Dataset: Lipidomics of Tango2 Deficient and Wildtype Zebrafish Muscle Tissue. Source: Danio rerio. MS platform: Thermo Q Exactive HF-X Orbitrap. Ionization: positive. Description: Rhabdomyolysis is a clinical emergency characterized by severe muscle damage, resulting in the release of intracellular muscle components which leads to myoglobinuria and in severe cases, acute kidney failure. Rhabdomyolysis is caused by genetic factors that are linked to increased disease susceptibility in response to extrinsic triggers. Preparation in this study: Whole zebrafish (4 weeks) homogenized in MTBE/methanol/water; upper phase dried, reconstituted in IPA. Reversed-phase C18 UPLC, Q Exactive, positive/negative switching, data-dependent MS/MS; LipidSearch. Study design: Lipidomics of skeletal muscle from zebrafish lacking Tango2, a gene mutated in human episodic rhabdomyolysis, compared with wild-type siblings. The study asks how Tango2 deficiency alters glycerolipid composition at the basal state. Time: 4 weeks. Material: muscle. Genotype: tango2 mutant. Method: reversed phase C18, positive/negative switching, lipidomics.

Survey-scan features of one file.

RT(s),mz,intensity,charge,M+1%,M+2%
850,861.7902,7.8e6,1,67,-
850,1686.4529,4.2e6,1,114,-
850,481.1467,4.0e6,-,-,-
850,839.6573,3.9e6,1,79,-
852,801.6983,2.7e7,1,66,17
852,865.6698,2.1e7,1,61,19
852,823.6779,1.7e7,1,62,-
852,860.7409,1.5e7,-,-,-
852,809.7034,1.1e7,1,70,-
852,1697.4550,6.2e6,1,107,102
852,1647.4503,4.9e6,1,120,-
852,964.9098,3.4e6,-,-,-
853,917.7001,4.3e7,1,64,-
853,1723.4689,1.1e7,1,92,67
853,337.2738,7.6e6,-,-,-
853,1350.3746,6.7e6,-,-,-
853,517.4252,6.1e6,-,-,-
853,1729.4400,6.0e6,-,-,-
854,886.7560,2.6e7,1,27,-
854,861.7333,2.5e7,1,64,-
854,835.7174,2.0e7,1,64,-
854,989.8483,1.0e7,-,-,-
854,1749.4923,6.8e6,1,135,-
854,1775.5061,6.8e6,1,111,-
854,1764.4973,6.0e6,1,88,-
854,980.8663,5.1e6,-,-,-
854,620.4770,4.9e6,-,-,-
854,386.3416,3.2e6,-,-,-
854,755.6197,2.5e6,-,-,-
856,951.7424,3.0e7,1,61,-
856,1218.3895,2.5e7,1,66,39
856,874.7688,2.5e7,-,-,-
856,1217.3888,2.1e7,-,-,-
856,892.6884,1.9e7,1,42,-
856,1216.3864,1.5e7,-,-,-
856,1353.3739,7.9e6,1,60,-
856,967.7143,7.0e6,1,90,-
856,1755.4567,5.0e6,-,-,-
856,311.2368,4.9e6,-,-,-
856,954.8499,3.9e6,-,-,-
856,607.3922,3.8e6,-,-,-
857,628.5389,4.2e7,-,-,-
857,780.7080,2.7e7,1,63,-
857,507.4416,9.9e6,1,25,-
857,481.4250,6.8e6,-,-,-
857,986.8066,5.9e6,-,-,-
859,955.7716,1.4e7,-,-,-
859,754.6908,1.1e7,1,43,-
859,977.7554,7.3e6,1,61,-
859,1711.4699,4.8e6,1,116,-
860,815.7130,4.1e7,1,58,-
860,837.6945,3.3e7,1,54,-
860,673.5184,8.9e6,1,39,-
860,853.6729,7.3e6,1,73,-
860,1011.8193,4.9e6,-,-,-
860,824.7218,4.9e6,-,-,-
861,952.7966,3.4e7,1,64,-
861,533.4570,1.5e7,1,42,-
861,1023.8212,1.5e7,-,-,-
861,569.4568,1.3e7,-,-,-
861,914.7290,8.5e6,-,-,-
861,1737.4900,7.9e6,1,102,-
861,610.4918,6.4e6,-,-,-
861,1002.8140,5.3e6,-,-,-
861,966.8511,4.7e6,-,-,-
861,1475.9936,3.9e6,-,-,-
861,1502.0088,3.7e6,-,-,-
863,926.7854,2.1e7,1,56,-
863,645.4880,1.3e7,1,42,-
863,677.5504,1.2e7,1,43,-
863,1451.9962,6.6e6,1,93,-
863,849.7374,6.2e6,-,-,-
863,850.7380,6.0e6,-,-,-
863,241.1951,4.6e6,-,-,-
863,653.5148,4.6e6,-,-,-
863,259.2057,4.6e6,-,-,-
863,1728.4804,4.4e6,-,-,-
863,1794.4825,2.8e6,1,133,-
863,341.3053,2.8e6,-,-,-
863,665.6552,2.5e6,-,-,-
864,651.5350,3.9e7,1,43,-
864,984.8011,2.5e7,1,77,-
864,905.7013,1.8e7,1,69,22
864,979.7694,1.3e7,1,57,-
864,939.7415,1.3e7,1,63,-
864,823.7185,9.5e6,-,-,-
864,1726.4791,5.6e6,-,-,-
864,1700.4710,5.3e6,-,-,-
864,969.7282,4.9e6,-,-,-
864,1798.4910,4.2e6,-,-,-
864,1752.4987,4.1e6,-,-,-
864,531.4412,3.3e6,-,-,-
865,931.7749,4.3e7,-,-,-
865,957.7923,2.2e7,-,-,-
865,917.7580,2.2e7,-,-,-
865,675.5348,1.5e7,1,53,-
865,879.6869,1.5e7,1,71,33
865,679.5659,1.3e7,-,-,-
865,914.7816,1.2e7,1,52,27
865,1010.8188,7.6e6,-,-,-
865,635.5037,6.1e6,-,-,-
865,963.9071,4.4e6,-,-,-
867,615.5349,2.5e7,1,42,-
867,653.5500,2.2e7,1,42,-
867,611.5040,1.9e7,1,46,-
867,943.7154,1.8e7,1,52,-
867,971.7687,1.7e7,-,-,-
867,609.4884,1.4e7,-,-,-
867,978.8145,1.0e7,1,58,-
867,639.5339,6.0e6,-,-,-
867,1003.7709,5.5e6,-,-,-
867,1478.0082,5.3e6,-,-,-
867,1050.8486,5.1e6,-,-,-
867,1796.4901,3.9e6,-,-,-
867,1450.9860,3.5e6,-,-,-
867,955.7162,3.2e6,-,-,-
868,1290.4066,2.2e7,1,120,108
868,940.7974,1.4e7,1,78,-
868,966.8093,1.2e7,1,74,-
868,1428.3910,6.4e6,-,-,-
868,983.2785,5.4e6,-,-,-
868,1454.0078,4.4e6,-,-,-
868,1574.4305,4.3e6,-,-,-
868,931.7173,4.3e6,-,-,-
868,593.5422,2.5e6,-,-,-
869,495.4412,5.0e7,1,31,-
869,768.7079,4.6e7,1,60,12
869,986.8180,1.4e7,-,-,-
869,566.5235,1.3e7,-,-,-
869,799.6792,7.4e6,-,-,-
869,1714.4783,4.9e6,1,88,-
869,1132.3142,4.8e6,-,-,-
869,285.2214,4.5e6,-,-,-
869,1688.4714,4.1e6,1,71,-
869,1502.4062,3.6e6,-,-,-
869,641.5497,3.1e6,-,-,-
869,593.4574,2.9e6,-,-,-
871,938.8100,2.2e7,-,-,-
871,867.6852,1.8e7,-,-,-
871,825.6951,1.7e7,1,67,-
871,369.3519,1.6e7,-,-,-
871,1741.5114,6.0e6,-,-,-
871,988.8183,5.4e6,-,-,-
871,1676.4746,5.1e6,1,74,-
871,1650.4506,5.1e6,1,91,-
871,841.6710,4.5e6,-,-,-
872,591.5824,7.2e6,-,-,-
872,1664.4698,4.0e6,-,-,-
872,803.7127,3.6e6,-,-,-
873,919.7159,4.0e7,1,55,-
873,863.7498,2.5e7,1,61,-
873,888.7698,1.9e7,-,-,-
873,218.8633,1.7e7,-,-,-
873,1012.8353,1.3e7,1,71,-
873,1779.5401,1.2e7,1,75,88
873,955.8181,1.1e7,-,-,-
873,340.2931,4.5e6,-,-,-
875,525.4673,7.9e6,1,44,-
875,617.5145,7.8e6,-,-,-
875,1759.4834,6.5e6,1,56,-
875,1769.5356,5.5e6,-,-,-
875,243.2108,4.2e6,-,-,-
875,967.8754,3.5e6,-,-,-
875,1758.4784,3.3e6,-,-,-
876,837.7311,2.9e7,1,68,-
876,893.6999,2.7e7,1,66,24
876,1727.5096,2.4e7,1,113,70
876,1753.5242,2.0e7,1,135,84
876,261.2214,1.5e7,1,24,-
876,580.5301,1.2e7,-,-,-
876,317.2475,9.0e6,-,-,-
876,1742.5150,8.7e6,1,103,-
876,243.2878,3.0e6,-,-,-
877,1701.4933,1.6e7,1,70,58
877,850.7683,1.0e7,-,-,-
877,811.7167,9.7e6,1,75,-
877,1716.4964,9.0e6,1,112,76
877,1689.4909,6.0e6,1,125,93
877,499.4512,5.1e6,-,-,-
877,956.8673,3.9e6,-,-,-
877,293.2265,3.6e6,-,-,-
879,624.5075,4.8e7,-,-,-
879,928.8011,2.4e7,1,44,-
879,901.7259,2.1e7,-,-,-
879,868.6892,9.0e6,-,-,-
879,1734.4792,4.3e6,-,-,-
879,311.2369,3.9e6,-,-,-
880,953.7591,1.9e7,1,74,-
880,1364.4252,1.4e7,1,127,-
880,1723.4739,5.1e6,-,-,-
880,1451.9945,4.2e6,-,-,-
881,509.4569,3.0e7,1,38,-
881,714.6199,1.3e7,1,53,-
881,679.5657,8.6e6,-,-,-
881,1768.5323,5.9e6,-,-,-
881,1721.4732,5.3e6,-,-,-
881,1715.5037,4.6e6,-,-,-
881,1649.4523,4.1e6,-,-,-
881,819.7271,4.0e6,-,-,-
881,761.5881,3.5e6,-,-,-
